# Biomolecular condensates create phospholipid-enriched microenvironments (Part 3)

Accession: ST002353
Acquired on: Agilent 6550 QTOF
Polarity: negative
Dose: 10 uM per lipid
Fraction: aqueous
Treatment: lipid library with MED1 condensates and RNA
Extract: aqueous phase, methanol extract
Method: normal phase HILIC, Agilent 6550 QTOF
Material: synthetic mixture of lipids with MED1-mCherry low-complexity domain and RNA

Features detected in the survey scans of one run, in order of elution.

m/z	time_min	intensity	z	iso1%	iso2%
501.024	1.39	1.0e4	-	-	-
585.025	1.39	1.0e4	-	-	-
573.022	1.39	1.0e4	-	-	-
543.028	1.39	1.0e4	-	-	-
383.016	1.39	9.4e3	-	-	-
667.030	1.39	9.3e3	-	-	-
406.021	1.39	9.2e3	-	-	-
325.006	1.39	9.2e3	-	-	-
285.008	1.39	9.0e3	-	-	-
434.021	1.39	9.0e3	-	-	-
471.016	1.39	9.0e3	-	-	-
623.022	1.39	8.8e3	-	-	-
424.015	1.39	8.7e3	-	-	-
606.024	1.39	8.7e3	-	-	-
154.064	1.41	3.7e4	-	-	-
183.033	1.41	2.8e4	-	-	-
155.071	1.41	2.7e4	-	-	-
169.017	1.41	2.7e4	-	-	-
226.987	1.41	2.6e4	-	-	-
283.112	1.41	2.4e4	-	-	-
201.040	1.41	2.2e4	-	-	-
373.012	1.41	2.0e4	-	-	-
259.003	1.41	1.9e4	-	-	-
100.004	1.41	1.9e4	-	-	-
140.987	1.41	1.7e4	-	-	-
423.014	1.41	1.7e4	-	-	-
199.061	1.41	1.6e4	-	-	-
219.020	1.41	1.5e4	-	-	-
195.032	1.41	1.5e4	-	-	-
441.009	1.41	1.5e4	-	-	-
464.027	1.41	1.4e4	-	-	-
405.014	1.41	1.4e4	-	-	-
482.225	1.41	1.4e4	-	-	-
307.006	1.41	1.4e4	-	-	-
355.008	1.41	1.4e4	-	-	-
493.002	1.41	1.3e4	-	-	-
435.014	1.41	1.3e4	-	-	-
479.017	1.41	1.3e4	-	-	-
323.009	1.41	1.3e4	-	-	-
442.017	1.41	1.2e4	-	-	-
482.024	1.41	1.2e4	-	-	-
483.020	1.41	1.2e4	-	-	-
387.015	1.41	1.2e4	-	-	-
523.015	1.41	1.2e4	-	-	-
369.008	1.41	1.2e4	-	-	-
581.022	1.41	1.2e4	-	-	-
337.010	1.41	1.2e4	-	-	-
631.023	1.41	1.1e4	-	-	-
334.012	1.41	1.1e4	-	-	-
449.019	1.41	1.1e4	-	-	-
575.029	1.41	1.1e4	-	-	-
619.029	1.41	1.1e4	-	-	-
569.025	1.41	1.1e4	-	-	-
385.013	1.41	1.1e4	-	-	-
563.021	1.41	1.1e4	-	-	-
459.009	1.41	1.1e4	-	-	-
595.025	1.41	1.1e4	-	-	-
429.012	1.41	1.1e4	-	-	-
115.003	1.41	1.0e4	-	-	-
537.023	1.41	1.0e4	-	-	-
567.018	1.41	1.0e4	-	-	-
495.024	1.41	1.0e4	-	-	-
371.008	1.41	1.0e4	-	-	-
317.011	1.41	1.0e4	-	-	-
367.014	1.41	1.0e4	-	-	-
433.022	1.41	1.0e4	-	-	-
447.021	1.41	1.0e4	-	-	-
577.028	1.41	9.9e3	-	-	-
587.025	1.41	9.9e3	-	-	-
593.025	1.41	9.8e3	-	-	-
397.012	1.41	9.7e3	-	-	-
477.018	1.41	9.7e3	-	-	-
484.020	1.41	9.6e3	-	-	-
461.023	1.41	9.6e3	-	-	-
611.023	1.41	9.5e3	-	-	-
583.030	1.41	9.4e3	-	-	-
655.027	1.41	9.4e3	-	-	-
497.021	1.41	9.3e3	-	-	-
465.019	1.41	9.2e3	-	-	-
547.022	1.41	9.2e3	-	-	-
411.018	1.41	9.1e3	-	-	-
379.014	1.41	9.1e3	-	-	-
669.027	1.41	9.1e3	-	-	-
641.027	1.41	9.1e3	-	-	-
621.029	1.41	8.7e3	-	-	-
586.293	1.42	3.0e4	-	-	-
164.003	1.42	2.6e4	-	-	-
876.528	1.42	2.3e4	-	-	-
197.049	1.42	2.3e4	-	-	-
848.534	1.42	1.7e4	-	-	-
705.949	1.42	1.6e4	-	-	-
475.296	1.42	1.5e4	-	-	-
277.183	1.42	1.5e4	-	-	-
78.919	1.42	1.5e4	-	-	-
482.033	1.42	1.4e4	-	-	-
180.034	1.42	1.3e4	-	-	-
417.016	1.42	1.3e4	-	-	-
485.016	1.42	1.2e4	-	-	-
555.019	1.42	1.2e4	-	-	-
415.014	1.42	1.2e4	-	-	-
561.026	1.42	1.1e4	-	-	-
545.026	1.42	1.1e4	-	-	-
531.021	1.42	1.1e4	-	-	-
682.032	1.42	1.1e4	-	-	-
353.010	1.42	1.1e4	-	-	-
627.028	1.42	1.0e4	-	-	-
82.961	1.42	1.0e4	-	-	-
605.023	1.42	9.9e3	-	-	-
511.022	1.42	9.6e3	-	-	-
525.024	1.42	9.4e3	-	-	-
530.027	1.42	9.2e3	-	-	-
225.080	1.42	9.2e3	-	-	-
591.026	1.42	8.8e3	-	-	-
607.027	1.42	8.5e3	-	-	-
657.033	1.42	8.5e3	-	-	-
653.034	1.42	8.3e3	-	-	-
257.939	1.44	1.5e4	-	-	-
63.992	1.44	1.5e4	-	-	-
437.008	1.44	1.1e4	-	-	-
613.023	1.44	1.0e4	-	-	-
513.025	1.44	1.0e4	-	-	-
609.026	1.44	9.1e3	-	-	-
187.098	1.45	3.7e4	-	-	-
60.009	1.45	3.7e4	-	-	-
672.404	1.45	2.8e4	1	48	-
714.451	1.45	2.7e4	-	-	-
492.092	1.45	2.3e4	-	-	-
315.210	1.45	1.8e4	-	-	-
193.088	1.45	1.5e4	-	-	-
433.071	1.45	1.1e4	-	-	-
440.012	1.45	1.1e4	-	-	-
374.244	1.47	3.2e4	-	-	-
432.980	1.47	2.4e4	-	-	-
587.974	1.47	2.3e4	-	-	-
585.980	1.47	1.7e4	-	-	-
493.081	1.47	1.6e4	-	-	-
434.268	1.47	1.4e4	-	-	-
197.012	1.47	9.7e3	-	-	-
393.277	1.49	3.3e4	-	-	-
492.000	1.49	2.8e4	-	-	-
512.236	1.49	2.6e4	-	-	-
305.189	1.49	2.5e4	-	-	-
456.020	1.49	2.4e4	-	-	-
533.026	1.49	2.3e4	1	57	-
341.162	1.49	2.2e4	-	-	-
520.025	1.49	2.0e4	-	-	-
774.966	1.49	1.9e4	-	-	-
365.246	1.49	1.5e4	-	-	-
198.031	1.49	1.5e4	-	-	-
535.246	1.49	1.4e4	-	-	-
493.020	1.49	1.2e4	-	-	-
470.028	1.49	1.2e4	-	-	-
498.027	1.49	1.2e4	-	-	-
557.027	1.49	1.1e4	-	-	-
301.010	1.49	9.6e3	-	-	-
448.174	1.50	3.4e4	-	-	-
239.129	1.50	2.9e4	-	-	-
535.011	1.50	2.7e4	-	-	-
157.124	1.50	2.4e4	-	-	-
463.218	1.50	2.1e4	-	-	-
386.283	1.50	2.1e4	-	-	-
672.937	1.50	2.0e4	-	-	-
674.934	1.50	1.8e4	-	-	-
486.028	1.50	1.8e4	-	-	-
157.863	1.50	1.6e4	-	-	-
551.241	1.50	1.6e4	-	-	-
341.269	1.50	1.5e4	-	-	-
421.224	1.50	1.4e4	-	-	-
138.021	1.50	1.4e4	-	-	-
545.185	1.50	1.2e4	-	-	-
343.133	1.50	1.2e4	-	-	-
393.016	1.50	1.1e4	-	-	-
536.026	1.50	1.0e4	-	-	-
339.016	1.50	9.9e3	-	-	-
540.293	1.52	2.1e4	-	-	-
313.238	1.52	2.1e4	-	-	-
349.213	1.52	2.1e4	-	-	-
418.271	1.52	1.8e4	-	-	-
184.018	1.52	1.7e4	-	-	-
567.313	1.52	1.7e4	-	-	-
154.869	1.52	1.6e4	-	-	-
351.219	1.52	1.5e4	-	-	-
351.135	1.52	1.5e4	-	-	-
445.291	1.52	1.3e4	-	-	-
487.230	1.52	1.2e4	-	-	-
257.996	1.52	1.2e4	-	-	-
463.299	1.52	1.2e4	-	-	-
241.143	1.52	1.2e4	-	-	-
307.011	1.52	1.0e4	-	-	-
408.024	1.52	9.3e3	-	-	-
351.079	1.54	3.9e4	-	-	-
431.312	1.54	2.7e4	-	-	-
429.298	1.54	2.6e4	-	-	-
340.002	1.54	2.3e4	-	-	-
253.145	1.54	2.1e4	-	-	-
639.089	1.54	1.6e4	-	-	-
351.181	1.54	1.4e4	-	-	-
554.273	1.54	1.4e4	-	-	-
223.134	1.54	1.1e4	-	-	-
282.031	1.54	9.9e3	-	-	-
